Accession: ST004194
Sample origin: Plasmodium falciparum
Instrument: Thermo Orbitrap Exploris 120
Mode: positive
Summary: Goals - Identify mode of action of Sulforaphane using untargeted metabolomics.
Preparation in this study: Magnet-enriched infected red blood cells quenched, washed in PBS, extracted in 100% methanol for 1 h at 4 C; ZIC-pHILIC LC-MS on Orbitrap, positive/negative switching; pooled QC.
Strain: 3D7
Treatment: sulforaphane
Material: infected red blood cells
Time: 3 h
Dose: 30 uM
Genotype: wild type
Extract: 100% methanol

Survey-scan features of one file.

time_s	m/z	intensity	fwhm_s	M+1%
250	778.575	2.0e6	88	60
250	90.410	1.4e6	36	-
250	865.580	3.5e5	66	-
251	86.179	5.3e5	84	-
251	782.604	4.8e5	9	-
251	786.538	2.9e5	27	-
252	89.071	4.1e5	64	-
252	601.519	3.6e5	11	-
252	650.633	2.6e5	9	-
253	777.621	9.8e5	80	-
253	801.619	7.7e5	42	-
253	568.566	5.2e5	23	-
253	85.395	4.1e5	75	-
253	795.611	2.7e5	5	-
253	628.602	2.4e5	8	-
254	79.838	1.8e6	120	-
254	84.846	1.1e6	99	-
254	818.664	9.4e5	90	-
254	786.553	7.8e5	75	-
254	82.729	5.5e5	120	-
254	83.177	3.9e5	71	-
254	690.562	3.4e5	14	-
254	832.587	2.6e5	10	-
254	759.610	5.2e5	8	-
254	623.617	4.1e5	67	-
254	625.236	3.2e5	30	-
255	760.621	1.8e6	7	-
255	118.123	5.7e5	99	-
255	162.149	4.8e5	72	-
255	758.626	3.4e5	34	-
255	621.601	2.3e5	11	-
256	79.950	6.3e5	71	-
256	90.067	4.6e5	24	-
256	190.148	2.8e5	42	-
256	755.542	2.7e5	13	-
256	613.183	2.5e5	19	-
256	636.629	2.4e5	5	-
257	87.848	1.2e6	100	-
257	606.554	4.4e5	25	-
257	698.256	3.6e5	31	-
257	783.607	3.6e5	27	-
258	664.589	1.0e6	54	-
258	789.557	3.6e5	7	-
259	641.592	2.1e6	49	21
259	90.091	1.7e6	91	-
259	214.091	1.2e6	80	-
259	339.289	7.7e5	41	-
259	74.096	6.5e5	129	-
259	194.085	5.3e5	11	-
259	145.097	3.3e5	25	-
260	815.638	1.0e6	100	-
260	774.658	2.5e5	27	-
260	341.305	2.5e5	9	-
261	765.610	1.2e6	78	-
261	622.614	8.1e5	43	-
261	186.124	4.8e5	36	-
261	566.551	3.8e5	26	-
261	788.527	2.9e5	23	-
261	745.624	2.4e5	7	-
261	213.094	2.3e5	9	-
263	578.523	4.4e5	41	-
263	626.572	3.9e5	21	-
263	288.093	2.5e5	8	-
264	788.567	1.4e6	5	62
264	647.617	7.2e5	61	-
264	538.163	3.6e5	38	-
264	787.557	2.7e5	7	-
265	630.618	1.0e6	60	-
265	759.609	5.0e5	22	-
265	698.255	3.4e5	67	-
265	822.636	2.4e5	12	-
265	666.603	2.2e5	5	-
265	72.081	1.5e6	82	-
265	757.595	2.5e5	10	-
266	782.605	6.2e5	42	-
266	819.666	5.7e5	12	-
266	703.546	4.8e5	65	-
266	755.577	4.5e5	87	-
266	760.220	3.7e5	27	-
266	833.241	3.4e5	46	-
266	810.654	2.9e5	15	-
266	636.667	2.4e5	7	-
267	760.622	1.4e6	21	-
267	605.550	9.1e5	129	-
267	183.160	3.1e5	21	-
267	824.616	2.9e5	5	-
267	728.523	2.6e5	14	-
267	815.564	2.4e5	13	-
267	790.681	2.4e5	6	-
268	84.734	2.0e6	114	-
268	1005.793	5.0e5	50	-
268	620.598	4.8e5	51	63
268	131.118	4.1e5	92	-
268	726.544	3.9e5	19	-
269	646.614	1.3e6	66	-
269	603.535	7.5e5	34	-
269	754.574	7.5e5	38	-
269	892.738	4.3e5	27	-
269	634.613	3.1e5	33	-
269	832.241	2.9e5	68	-
